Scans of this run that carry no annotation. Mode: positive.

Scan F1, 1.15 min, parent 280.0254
s (over 30%): [180.0299]
m (5 to 30%): [153.0914 261.0406 260.0288 262.0917 182.1035 248.9991 184.0018 233.0696 218.9860 235.0062 252.1200 248.0581 263.0496 163.0703 278.0547]
w (up to 5%): [236.9657 205.0593 250.9036 220.8964 150.0103 219.9719]

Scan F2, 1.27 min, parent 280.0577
s (over 30%): [180.0646]
m (5 to 30%): [260.0216 248.9994 153.0769 261.0536 235.0146 182.1046 248.2227 263.0761 148.0640 219.1270 154.0340]
w (up to 5%): [147.0348 278.1578 261.9854 120.0703 252.1062 224.0343 242.2050 123.0564 245.1134 188.0569 233.0408 124.0564]

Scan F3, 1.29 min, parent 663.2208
s (over 30%): [607.3061 551.2755 608.2836]
m (5 to 30%): [552.2343 495.1763 496.1501 645.9884 644.9082]
w (up to 5%): [643.9748 512.9382]

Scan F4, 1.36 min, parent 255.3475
s (over 30%): [237.0772]
m (5 to 30%): [238.0268 195.0295 177.0282]

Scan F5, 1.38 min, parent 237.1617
s (over 30%): [195.0165 219.0028 165.0495 177.0457 207.0064 173.1358 205.9873]
m (5 to 30%): [178.0021 131.0483 217.1319 191.9742 200.9989 190.1343 220.1038 202.0536 162.0385 160.0192 193.1395 205.0087 118.0095 219.8864 154.1158 145.1069 207.9538 234.9592 212.7729 178.1778 223.1779]

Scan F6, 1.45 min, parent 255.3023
s (over 30%): [237.0605]
m (5 to 30%): [238.0488 195.0815 177.0795 218.9674 131.0569]
w (up to 5%): [206.9482]

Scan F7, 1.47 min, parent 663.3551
s (over 30%): [607.2785 551.2281 608.2960]
m (5 to 30%): [552.2180 495.2424 496.2532 644.9687 551.4091 607.8840 616.8013 643.9514]
w (up to 5%): [437.9120 609.2819 439.9507 575.7610 608.5823 629.9823 645.8831]

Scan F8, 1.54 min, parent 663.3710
s (over 30%): [607.3113 551.2518 608.2637]
m (5 to 30%): [552.2777 495.2141 496.2574 644.9135 643.8229]
w (up to 5%): [645.8416 396.0148 407.9108 554.3912 467.1902 601.9811]

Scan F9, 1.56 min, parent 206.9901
s (over 30%): [177.0348 147.0194 189.0155]
m (5 to 30%): [178.0446 149.0490 108.0780 189.9922 123.0703 187.9377]
w (up to 5%): [175.1006 161.0042 187.1102 135.0457 148.8711 178.9030 190.1477]

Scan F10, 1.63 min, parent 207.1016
s (over 30%): [177.0296 146.9965]
m (5 to 30%): [189.0266 174.9727 161.0200]
w (up to 5%): [179.0409 149.0391 135.0831 187.1185 160.1156 180.1156]

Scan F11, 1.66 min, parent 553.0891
s (over 30%): [537.0695 535.9944 508.9377 423.8696 363.0157 520.9818 490.0433 491.9612 534.7910 492.8885 521.9468 535.0153 534.0901 508.2312 463.9470 506.0768 507.8541 325.0528 440.9128 405.9673 519.8716]
m (5 to 30%): [506.9573 382.0389 389.2452 508.0421 494.9359 393.8803 431.0276]

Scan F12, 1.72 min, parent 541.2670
s (over 30%): [524.0402 521.9368 496.0170 523.0367 510.0385 510.9519 524.9679 483.9363 482.0318 494.0992 504.9652 522.8094 408.9312 414.0681 533.3971 450.9117 497.0463 410.9280 498.9595 412.8873 477.0133]
m (5 to 30%): [452.2182 367.0120 356.0013 454.0355 508.0348 410.0101 350.0053]

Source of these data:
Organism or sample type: Fungi
Mass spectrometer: amaZon X
Preparation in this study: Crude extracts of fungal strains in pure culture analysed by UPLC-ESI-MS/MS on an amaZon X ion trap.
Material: crude extract of pure fungal culture
Setting: root endosphere isolate
Method: UPLC-ESI-MS/MS, amaZon X
Project: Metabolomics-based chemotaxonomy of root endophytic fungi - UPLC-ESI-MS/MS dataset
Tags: Endophytes, Fungi
MassIVE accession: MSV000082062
